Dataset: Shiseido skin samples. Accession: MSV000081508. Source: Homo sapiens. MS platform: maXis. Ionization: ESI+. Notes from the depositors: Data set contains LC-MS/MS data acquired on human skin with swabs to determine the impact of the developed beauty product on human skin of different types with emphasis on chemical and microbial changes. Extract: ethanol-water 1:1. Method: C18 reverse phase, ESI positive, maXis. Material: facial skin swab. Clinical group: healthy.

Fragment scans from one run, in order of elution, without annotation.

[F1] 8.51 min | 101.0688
100.0747	201
100.1108	201
101.0698	999

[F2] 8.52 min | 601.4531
187.1480	621
271.1620	657
279.8985	593
281.1033	535
284.8148	999
298.2742	564
415.2106	628
538.6756	521
539.2842	500
599.4689	964

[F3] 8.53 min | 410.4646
90.9754	575
215.2655	584
242.2757	226
288.9658	791
352.7995	839
380.2400	641
391.9292	999

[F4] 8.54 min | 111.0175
84.9466	810
98.9646	999

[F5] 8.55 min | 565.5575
90.9697	203
282.2831	336
284.8045	148
295.0622	182
299.3063	139
300.3129	212
307.2752	160
310.3066	817
562.4418	137
565.5639	999

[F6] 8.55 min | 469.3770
80.9691	333
162.9288	590
163.9039	477
190.8946	369
242.2085	329
270.2520	999
271.2463	465
304.8198	409
424.7364	365
467.4561	461

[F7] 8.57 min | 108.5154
108.5174	999

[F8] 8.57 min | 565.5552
89.0580	144
199.1658	133
210.1225	133
282.2797	999
299.3018	350
300.3094	122
310.3068	398
312.3153	227
327.3214	149
565.5602	604

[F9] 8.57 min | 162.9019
132.9667	900
162.9033	999

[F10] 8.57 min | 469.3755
82.9442	114
138.0480	122
162.9000	267
270.2400	999
271.2499	213
278.8273	112
288.2520	138
426.3358	165
426.7294	133
469.3809	606

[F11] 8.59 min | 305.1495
80.9444	429
132.9875	476
162.9057	570
173.1504	289
211.0651	539
279.1284	445
280.8950	336
281.8962	773
303.1487	999

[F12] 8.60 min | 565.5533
133.0842	123
163.9054	185
171.1392	117
281.2928	223
282.2773	999
299.2990	222
309.3275	173
310.3090	621
311.3062	121
327.3425	115

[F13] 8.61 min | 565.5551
281.2939	163
282.2785	999
283.2825	160
299.3088	146
300.3068	201
309.3246	204
310.3132	828
311.3115	280
327.3351	205
352.7935	101

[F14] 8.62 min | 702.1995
247.1331	749
287.0010	578
326.9749	692
334.9324	571
341.0991	621
355.0802	999
371.0909	721
372.0921	621
389.2532	578
446.2794	600

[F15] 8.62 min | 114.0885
83.7031	37
104.6089	37
114.0898	999

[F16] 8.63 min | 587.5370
145.0865	960
199.1705	768
208.9091	874
271.1893	691
300.8116	835
359.2445	788
541.1688	691
578.9207	999
585.4138	711
585.7932	778

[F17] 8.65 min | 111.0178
100.0070	999
109.0177	238

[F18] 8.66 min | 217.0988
76.1061	300
160.0081	999
181.1180	866
198.9693	683

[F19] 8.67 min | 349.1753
158.9626	122
224.0854	58
243.8474	127
251.9349	85
298.0478	32
301.7887	124
313.2663	23
326.9595	209
349.1800	999

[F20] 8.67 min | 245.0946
159.1465	666
185.8882	888
197.9893	999

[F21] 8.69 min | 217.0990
169.9505	513
174.9612	999
193.9598	477

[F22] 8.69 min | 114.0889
114.0515	151
114.0901	999

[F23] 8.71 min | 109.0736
99.9578	217
109.0754	999

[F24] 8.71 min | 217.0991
185.0103	80
192.9596	100
217.1026	999

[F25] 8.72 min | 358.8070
80.9518	339
162.9092	490
163.0722	450
184.8914	375
190.8997	999
239.2000	482
296.2922	281
300.0569	214
353.1089	143
357.1867	736

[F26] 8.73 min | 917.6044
125.0293	232
171.1357	340
319.9348	408
321.9284	285
587.5490	208
677.9716	999
790.0015	746
898.3605	285
914.2860	269
914.6686	342

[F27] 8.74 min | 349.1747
284.8247	999
300.8763	784
304.2197	238
311.8440	897
347.1768	715
347.2960	647

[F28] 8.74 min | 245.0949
185.1028	129
188.0864	144
197.9892	121
206.1400	121
226.1909	161
230.0879	105
245.0975	999

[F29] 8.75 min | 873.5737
171.1359	999
200.1652	555
394.3127	718
405.2701	547
583.7441	636
701.4412	718
729.4657	673
804.7548	659
859.5786	770
870.6620	555

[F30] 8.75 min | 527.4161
163.0440	168
187.0891	124
190.0815	187
190.9034	999
267.0055	156
289.0587	151
302.8272	246
404.9787	177
525.2682	129
525.4599	195

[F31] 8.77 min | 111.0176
109.0180	999

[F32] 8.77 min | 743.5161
117.0930	759
177.1212	768
239.1543	694
409.7966	685
412.7584	743
481.2720	710
543.3574	999
544.3434	718
589.5491	751
680.4116	677

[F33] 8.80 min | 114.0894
113.0688	196
114.0337	199
114.0619	308
114.0896	999

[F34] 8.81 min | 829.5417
207.0505	804
227.2003	747
253.2124	999
351.1366	804
612.9096	715
637.9418	682
714.6124	707
743.9113	691
764.4946	707
826.2200	755

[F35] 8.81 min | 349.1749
97.0975	205
218.8696	384
262.1265	858
333.1076	999

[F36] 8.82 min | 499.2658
162.9047	72
278.1329	64
284.8220	95
285.8192	60
303.8098	72
331.2177	49
412.7550	59
469.2703	66
483.3849	52
499.2732	999

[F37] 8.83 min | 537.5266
133.0743	120
281.2911	280
282.2767	999
299.3153	157
300.0021	84
310.1337	81
348.9163	95
534.3711	148
535.3351	102
537.5333	667

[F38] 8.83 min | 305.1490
137.1277	99
175.0689	693
188.9103	999
199.0412	752
233.8966	570
234.9074	701
261.8918	471
263.8886	611
281.9008	966
282.8954	91

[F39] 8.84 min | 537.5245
184.8889	75
190.9045	53
254.2417	86
281.3000	223
282.2798	999
283.2795	172
299.3011	215
317.9032	53
390.9853	50
477.2969	81

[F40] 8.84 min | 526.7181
190.8977	999
191.9029	232
231.2015	179
246.9147	185
278.8991	214
312.9357	200
358.8112	224
381.3700	245
386.9931	211
459.0725	198

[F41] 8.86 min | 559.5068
158.0710	587
177.0742	999
217.1043	587
252.1053	705
285.2376	734
308.2707	676
379.2079	891
509.0193	872
539.0734	656
557.4139	744

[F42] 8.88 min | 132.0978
86.0986	532
88.0031	423
111.0161	463
115.9560	270
116.9693	407
119.9665	234
132.1013	999

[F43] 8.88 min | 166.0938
87.0607	545
124.1204	999
125.0675	421
148.1219	140

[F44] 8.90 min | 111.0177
110.0692	651
110.0931	147
111.0667	999
111.0923	903

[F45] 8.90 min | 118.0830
117.9582	239
118.0851	999
118.1043	304

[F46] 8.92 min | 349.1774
96.9240	76
199.0901	80
262.1480	77
282.8859	58
349.1823	999

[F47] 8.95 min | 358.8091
127.0335	222
133.1490	166
176.9845	146
190.9017	999
208.9120	174
214.0606	241
233.0926	172
287.1439	142
341.2471	174
357.1562	127

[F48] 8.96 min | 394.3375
189.0558	132
226.9580	104
236.1358	138
250.1508	113
261.1295	109
264.1764	143
307.8840	136
309.2292	116
322.2506	999
354.9742	217

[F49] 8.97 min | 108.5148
108.0789	999

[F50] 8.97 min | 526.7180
113.1326	231
175.1121	273
190.9019	999
192.9050	450
442.7343	139
477.9452	219
485.6830	148
504.3800	148
509.9887	142
523.3615	169

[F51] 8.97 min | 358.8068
189.0616	367
190.9692	430
191.9047	770
192.9044	465
208.9096	763
235.7689	125
313.2041	146
336.7555	624
339.3419	638
357.2217	999

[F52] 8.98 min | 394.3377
110.0691	319
134.0912	244
162.9856	220
225.0559	254
226.9538	542
252.1773	367
253.0210	261
322.2519	999
323.2535	532
377.3232	230

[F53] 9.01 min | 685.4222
131.0705	693
190.9025	820
299.0503	783
328.0814	999
404.1138	753
441.2827	716
521.4266	678
553.4233	745
563.4047	656
683.5010	716

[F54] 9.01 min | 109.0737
108.0806	183
109.0744	999

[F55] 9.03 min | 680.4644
327.0750	238
439.2032	229
440.2104	232
495.2604	511
496.2622	332
551.3238	419
601.4658	205
607.3873	498
663.4548	999
664.4567	274

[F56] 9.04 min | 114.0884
113.0805	137
114.0650	170
114.0916	999
114.1544	151

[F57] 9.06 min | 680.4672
310.2872	267
439.2000	964
495.2562	603
496.2677	292
551.3262	391
601.4485	539
607.3904	314
608.3901	240
663.4542	999
664.4474	821

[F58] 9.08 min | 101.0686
100.1102	47
100.5093	128
101.0712	999

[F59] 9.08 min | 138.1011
137.0679	298
137.1239	175
137.1572	200
138.1019	999

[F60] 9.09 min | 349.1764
233.1852	744
285.8180	855
345.0642	588
347.1101	999
347.1805	977
